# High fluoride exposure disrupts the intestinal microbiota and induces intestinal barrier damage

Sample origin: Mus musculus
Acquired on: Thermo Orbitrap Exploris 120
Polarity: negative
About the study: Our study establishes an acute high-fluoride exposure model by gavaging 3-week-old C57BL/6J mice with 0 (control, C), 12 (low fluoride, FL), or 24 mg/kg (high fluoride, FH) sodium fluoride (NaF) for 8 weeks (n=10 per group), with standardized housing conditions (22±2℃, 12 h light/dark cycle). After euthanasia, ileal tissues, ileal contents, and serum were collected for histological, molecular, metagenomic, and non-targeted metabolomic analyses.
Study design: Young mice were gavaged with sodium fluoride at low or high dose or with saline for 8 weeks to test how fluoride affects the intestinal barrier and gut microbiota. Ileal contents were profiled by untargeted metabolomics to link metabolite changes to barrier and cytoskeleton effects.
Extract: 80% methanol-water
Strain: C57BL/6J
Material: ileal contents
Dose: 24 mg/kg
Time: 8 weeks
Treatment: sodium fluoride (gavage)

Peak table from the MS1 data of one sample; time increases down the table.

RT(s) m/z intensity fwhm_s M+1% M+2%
269 893.506 1.5e6 2 62 -
269 811.535 9.7e5 2 - -
269 441.240 7.8e5 3 - -
269 330.137 5.2e5 2 - -
269 623.378 4.5e5 2 - -
269 461.736 3.5e6 3 43 -
269 633.327 1.2e6 3 50 -
269 659.472 1.1e6 2 41 -
269 365.231 7.7e5 2 - -
269 490.074 7.0e5 3 - -
269 442.280 5.6e5 4 - -
269 826.513 5.4e5 3 - -
269 485.256 5.1e5 4 - -
269 509.238 5.1e5 3 - -
269 478.262 4.9e5 6 - -
269 809.519 4.8e5 3 - -
269 542.315 4.2e5 5 - -
270 365.209 3.5e6 3 20 26
270 457.262 3.2e6 4 21 -
270 429.157 2.2e6 3 31 -
270 373.168 2.1e6 8 23 -
270 392.228 1.8e6 3 31 -
270 663.336 1.1e6 5 - -
270 447.168 1.0e6 3 28 -
270 735.504 9.7e5 2 41 -
270 492.241 8.2e5 6 36 -
270 492.071 7.7e5 2 - -
270 619.305 7.7e5 4 - -
270 155.865 5.9e5 4 - -
270 287.105 5.7e5 10 - -
270 549.306 5.6e5 2 48 -
270 303.624 5.2e5 5 - -
270 333.089 4.3e5 1 - -
270 485.290 3.7e6 2 28 -
270 197.807 3.3e6 4 - -
270 195.810 2.6e6 5 - -
270 199.805 1.6e6 4 - -
270 562.313 6.8e5 8 - -
270 431.228 4.7e5 3 - -
270 307.118 4.2e5 2 - -
270 515.267 3.7e6 4 - -
270 89.024 3.3e6 77 - -
270 301.201 1.8e6 3 20 -
270 279.766 9.1e5 5 - -
270 827.527 7.3e5 2 - -
270 891.492 5.7e5 3 - -
270 535.235 5.1e5 3 - -
271 498.744 2.8e6 2 55 -
271 481.316 1.4e6 3 24 -
271 277.770 7.9e5 5 - -
271 583.311 4.7e5 3 - -
271 499.271 1.7e6 3 - -
271 794.540 9.4e5 2 42 -
271 870.573 5.6e5 2 - -
271 306.170 5.1e5 2 - -
271 529.772 2.4e6 2 15 -
271 469.226 2.3e6 4 22 -
271 500.277 1.8e6 2 - -
271 888.583 1.8e6 2 49 20
271 979.591 1.8e6 2 69 26
271 541.263 5.1e5 1 - -
271 473.256 4.6e5 4 - -
271 929.608 2.4e6 2 56 -
271 952.543 1.7e6 2 61 29
271 961.580 1.4e6 3 67 -
271 479.300 8.8e5 3 40 -
271 527.294 6.6e5 2 - -
271 505.316 5.5e5 9 - -
271 625.358 4.2e5 3 - -
272 561.309 2.1e6 7 - -
272 570.309 1.2e6 7 - -
272 553.302 1.0e6 3 - -
272 478.316 8.8e5 2 31 -
272 712.900 6.5e5 1 - -
272 552.330 4.3e5 2 - -
272 491.300 4.2e5 10 - -
272 687.331 1.8e6 6 40 -
272 737.519 1.7e6 2 54 -
272 703.389 5.5e5 3 - -
272 453.242 2.9e6 3 34 -
272 922.569 2.6e6 3 68 27
272 453.251 1.6e6 3 - -
272 733.413 1.4e6 2 80 -
272 446.256 8.2e5 2 - -
272 400.269 8.0e5 2 - -
272 937.560 7.4e5 2 - -
272 537.304 4.9e5 3 - -
273 456.293 3.1e6 3 - -
273 90.731 2.8e6 2 - -
273 448.306 2.6e6 3 29 -
273 909.046 2.4e6 2 89 -
273 475.267 1.2e6 5 - -
273 939.584 1.2e6 2 - -
273 90.617 1.0e6 2 - -
273 507.224 9.5e5 3 50 -
273 893.575 8.4e5 2 75 -
273 351.217 6.7e5 5 - -
273 476.300 5.8e5 4 - -
273 637.357 4.7e5 7 - -
273 851.543 3.7e6 2 49 42
273 829.545 1.5e6 3 51 -
273 837.548 1.1e6 2 77 -
273 555.211 9.8e5 7 - -
273 533.311 9.4e5 8 - -
273 897.605 8.8e5 2 54 -
273 454.330 8.8e5 2 - -
273 453.219 6.0e5 2 - -
273 454.321 5.4e5 2 - -
273 933.501 4.2e5 1 - -
273 527.267 2.5e6 9 - -
273 363.216 1.6e6 2 - -
273 497.309 1.3e6 3 - -
273 859.593 7.9e5 2 - -
273 937.569 7.3e5 5 - -
273 771.503 6.5e5 1 - -
273 400.179 5.4e5 3 - -
273 856.590 5.2e5 2 - -
273 489.321 1.5e6 3 - -
273 957.504 1.4e6 3 72 -
273 327.217 1.0e6 4 - -
273 704.396 1.0e6 3 - -
273 439.224 9.5e5 2 - -
273 909.606 6.8e5 1 - -
273 900.528 5.8e5 2 - -
273 702.887 4.9e5 3 - -
273 348.184 4.5e5 4 - -
273 476.270 4.4e5 3 - -
274 453.339 1.5e6 6 28 -
274 521.184 8.5e5 2 44 -
274 509.238 7.6e5 2 - -
274 501.321 2.3e6 2 35 -
274 523.200 2.0e6 2 37 -
274 441.240 1.7e6 2 29 31
274 452.300 1.4e6 2 - -
274 509.310 1.1e6 2 30 -
274 809.519 8.7e5 2 - -
274 747.267 8.0e5 2 58 -
274 693.347 5.8e5 3 - -
274 71.928 5.8e5 2 - -
274 540.334 5.2e5 5 - -
274 511.327 1.9e6 2 37 -
274 465.321 1.9e6 2 27 -
274 463.305 9.9e5 3 - -
274 503.300 9.4e5 2 36 -
274 703.894 9.3e5 3 - -
274 620.790 8.4e5 2 57 -
274 685.315 6.6e5 3 - -
274 490.324 5.5e5 2 - -
274 871.592 5.2e5 3 - -
274 651.373 4.9e5 1 - -
274 902.544 1.8e6 2 67 -
274 195.810 1.3e6 2 - -
274 199.805 7.7e5 2 - -
274 461.289 7.4e5 3 - -
274 128.010 5.5e5 7 - -
274 569.331 5.5e5 3 - -
274 523.327 5.3e5 1 - -
274 541.283 5.0e5 3 - -
274 472.244 4.6e5 2 - -
274 474.285 4.4e5 2 - -
274 473.326 4.2e5 1 - -
275 343.175 1.4e6 2 - -
275 323.198 1.3e6 2 - -
275 873.607 9.1e5 3 - -
275 457.295 7.9e5 5 - -
275 568.328 7.7e5 3 - -
275 661.358 4.7e5 3 - -
275 387.147 9.8e5 2 - -
275 964.614 6.5e5 1 - -
275 429.212 5.3e5 3 - -
275 142.929 4.9e5 10 - -
275 425.181 2.3e6 2 25 -
275 895.591 1.7e6 3 56 -
275 100.731 1.4e6 1 - -
275 90.842 7.6e5 2 - -
276 705.906 3.2e6 3 - -
276 909.046 1.4e6 2 84 -
276 706.407 1.3e6 3 - -
276 815.060 1.1e6 3 - -
276 911.500 9.6e5 3 41 -
276 607.129 7.5e5 6 - -
276 645.326 5.2e5 3 - -
276 520.363 4.4e5 2 - -
276 507.204 2.9e6 3 - -
276 470.276 1.4e6 3 28 -
276 499.243 1.1e6 5 - -
276 377.179 9.7e5 5 - -
276 113.322 8.7e5 2 - -
276 100.843 7.2e5 2 - -
276 466.227 6.5e5 7 - -
276 661.276 6.3e5 9 - -
276 502.763 6.2e5 6 - -
276 787.536 5.9e5 3 - -
276 823.562 5.7e5 2 - -
276 545.313 5.5e5 4 - -
276 655.403 4.3e5 4 - -
276 425.289 1.1e6 3 - -
276 124.573 1.1e6 5 - -
276 193.035 4.8e5 8 - -
276 783.470 4.7e5 3 - -
276 911.588 4.6e5 3 - -
276 977.486 2.7e6 3 60 49
276 909.587 1.7e6 3 - -
276 768.878 8.8e5 4 - -
276 181.071 4.7e5 13 - -
276 124.570 4.5e5 4 - -
276 109.836 4.2e5 1 - -
277 478.316 3.3e6 4 33 -
277 538.319 1.7e6 3 47 -
277 886.602 1.1e6 2 - -
277 837.549 1.0e6 3 - -
277 109.725 8.4e5 2 - -
277 558.309 8.3e5 2 - -
277 385.131 6.7e5 7 - -
277 481.315 1.2e6 3 - -
277 373.132 1.2e6 6 - -
277 972.018 9.6e5 3 112 -
277 379.247 7.3e5 3 - -
277 335.059 6.6e5 7 - -
277 682.288 5.7e5 3 - -
277 484.275 4.3e5 2 - -
277 329.233 3.1e6 3 22 -
277 423.274 1.6e6 3 31 -
277 450.256 8.8e5 2 - -
277 769.378 5.1e5 2 - -
277 478.261 4.9e5 2 - -
278 801.550 1.3e6 2 56 -
278 623.341 5.6e5 3 - -
278 498.587 5.6e5 2 - -
278 221.085 2.1e6 13 - -
278 978.626 1.9e6 3 65 -
278 767.875 1.7e6 3 79 -
278 260.108 4.2e5 2 - -
278 449.254 3.6e6 2 - -
278 403.248 2.7e6 2 19 -
278 554.347 2.2e6 2 34 -
278 439.268 2.1e6 2 23 -
278 136.891 2.0e6 6 - -
278 538.284 1.4e6 3 - -
278 997.584 1.3e6 3 56 -
278 661.321 9.0e5 2 - -
278 566.275 7.6e5 2 - -
278 892.559 7.3e5 2 - -
278 506.347 6.4e5 2 - -
278 491.263 6.4e5 2 - -
278 493.317 5.3e5 3 - -
278 464.301 5.2e5 2 - -
278 288.619 3.9e6 3 34 -
278 536.303 1.7e6 2 26 -
278 195.810 8.4e5 2 - -
278 135.894 7.8e5 6 - -
278 499.252 7.5e5 1 - -
278 606.319 7.4e5 1 - -
278 596.197 7.3e5 3 - -
278 305.124 7.0e5 4 - -
278 582.793 5.9e5 1 - -
278 503.298 5.9e5 3 - -
278 509.310 5.3e5 2 - -
278 199.805 4.4e5 1 - -
279 471.242 3.3e6 2 25 -
279 556.294 1.7e6 3 - -
279 197.808 1.5e6 1 - -
279 670.268 1.1e6 2 - -
279 661.358 1.0e6 2 - -
279 217.853 8.3e5 7 - -
279 473.326 8.1e5 1 - -
279 475.109 6.2e5 1 - -
279 510.289 3.5e6 3 33 -
279 809.519 2.0e6 1 - -
279 497.240 1.6e6 2 - -
279 893.507 1.3e6 1 - -
279 491.755 8.5e5 1 - -
279 921.563 7.7e5 1 - -
279 625.358 5.5e5 2 - -
279 523.199 3.0e6 2 34 -
279 847.511 2.7e6 1 59 -
279 937.570 2.0e6 2 - -
279 884.588 1.0e6 1 - -
279 871.591 1.0e6 5 - -
279 833.517 8.1e5 1 - -
279 100.619 8.1e5 1 - -
279 498.744 7.8e5 2 - -
279 878.517 5.1e5 1 - -
280 90.169 2.5e6 2 - -
280 908.037 1.9e6 3 - -
280 907.029 1.4e6 1 - -
280 202.886 7.5e5 1 - -
280 112.818 6.7e5 2 - -
280 101.317 4.9e5 1 - -
280 132.923 2.8e6 3 - -
280 468.259 1.4e6 3 - -
280 938.573 1.0e6 5 - -
280 879.597 9.3e5 4 - -
280 931.485 7.0e5 3 - -
280 527.218 1.3e6 2 - -
280 869.576 9.0e5 3 - -
280 113.321 6.6e5 3 - -
280 203.384 6.5e5 2 - -
280 203.641 5.3e5 2 - -
280 442.317 5.3e5 2 - -
281 470.275 2.8e6 2 20 -
281 908.536 1.5e6 2 - -
281 203.390 9.7e5 2 44 -
281 504.332 6.9e5 2 - -
281 877.583 1.1e6 2 - -
281 553.301 5.3e5 3 - -
281 177.040 4.6e5 4 - -
281 444.259 1.6e6 3 - -
281 411.202 1.1e6 2 - -
281 853.540 1.1e6 3 - -
281 118.927 9.2e5 15 - -
281 113.322 8.7e5 2 - -
282 90.842 1.1e6 2 - -
282 835.531 1.0e6 4 - -
282 466.226 8.0e5 3 - -
282 872.593 6.4e5 3 - -
282 705.403 3.2e6 4 64 -
282 909.043 1.7e6 3 75 -
282 831.559 8.0e5 2 - -
282 526.218 3.7e6 4 - -
282 939.585 1.5e6 4 64 -
282 933.499 9.4e5 3 88 -
282 501.761 1.6e6 4 44 -
282 445.253 1.4e6 4 - -
282 648.346 1.2e6 3 51 -
282 124.573 1.2e6 4 - -
282 696.904 9.3e5 3 87 -
282 100.731 7.8e5 2 - -
282 146.921 7.2e5 2 - -
282 496.249 6.3e5 3 - -
283 327.217 2.2e6 3 31 -
283 809.520 1.9e6 2 73 -
283 492.763 1.3e6 2 - -
283 947.475 1.3e6 2 42 -
283 595.274 1.1e6 2 52 -
283 497.997 7.4e5 4 - -
283 753.371 5.7e5 2 - -
283 507.272 5.0e5 5 - -
283 471.242 2.2e6 6 30 -
283 593.359 2.0e6 3 40 -
283 520.363 1.2e6 3 - -
283 465.321 9.8e5 3 - -
283 555.210 7.8e5 2 - -
283 207.994 5.8e5 3 - -
283 647.341 3.1e6 4 - -
283 423.274 1.3e6 3 - -
283 505.316 9.8e5 3 41 -
283 487.235 9.1e5 4 - -
283 498.743 6.8e5 3 - -
283 661.275 6.6e5 12 - -
283 620.308 6.1e5 3 - -
283 480.276 5.9e5 3 - -
283 311.168 5.6e5 12 - -
283 617.331 5.6e5 3 - -
283 489.320 5.2e5 4 - -
283 538.284 4.9e5 3 - -
283 842.461 4.6e5 1 - -
283 411.239 4.5e5 10 - -
284 221.085 2.1e6 4 - -
284 295.608 2.0e6 11 - -
284 135.894 8.4e5 11 - -
284 479.338 6.6e5 2 - -
284 511.327 6.4e5 3 - -
284 694.846 5.8e5 2 - -
284 752.869 5.6e5 1 - -
284 195.810 1.9e6 10 - -
284 997.583 1.8e6 3 64 20
284 234.819 7.9e5 5 - -
284 153.868 6.7e5 8 - -
284 294.601 6.5e5 5 - -
284 316.632 6.3e5 4 - -
284 646.218 6.3e5 2 - -
284 317.640 5.1e5 10 - -
284 594.240 2.6e6 11 - -
284 136.891 2.5e6 11 - -
284 297.615 2.2e6 11 46 -
284 287.611 1.0e6 3 - -
284 566.275 9.6e5 3 - -
284 481.316 8.1e5 3 - -
284 933.468 7.7e5 3 - -
284 507.330 4.2e5 4 - -
285 498.239 2.8e6 3 - -
285 517.317 2.6e6 2 38 -
285 619.304 1.4e6 4 - -
285 476.246 8.4e5 9 38 -
285 467.265 8.1e5 5 - -
285 296.110 7.8e5 8 - -
285 286.603 7.1e5 4 - -
285 253.144 6.5e5 3 - -
285 508.259 5.7e5 3 - -
285 578.246 5.1e5 10 - -
285 964.612 4.3e5 4 - -
285 197.807 2.2e6 10 - -
285 600.216 1.3e6 5 - -
285 377.232 1.2e6 6 - -
285 199.805 1.1e6 10 - -
285 279.766 9.3e5 5 - -
285 112.985 8.5e5 6 - -
285 540.335 8.2e5 6 35 -
285 432.221 7.8e5 11 - -
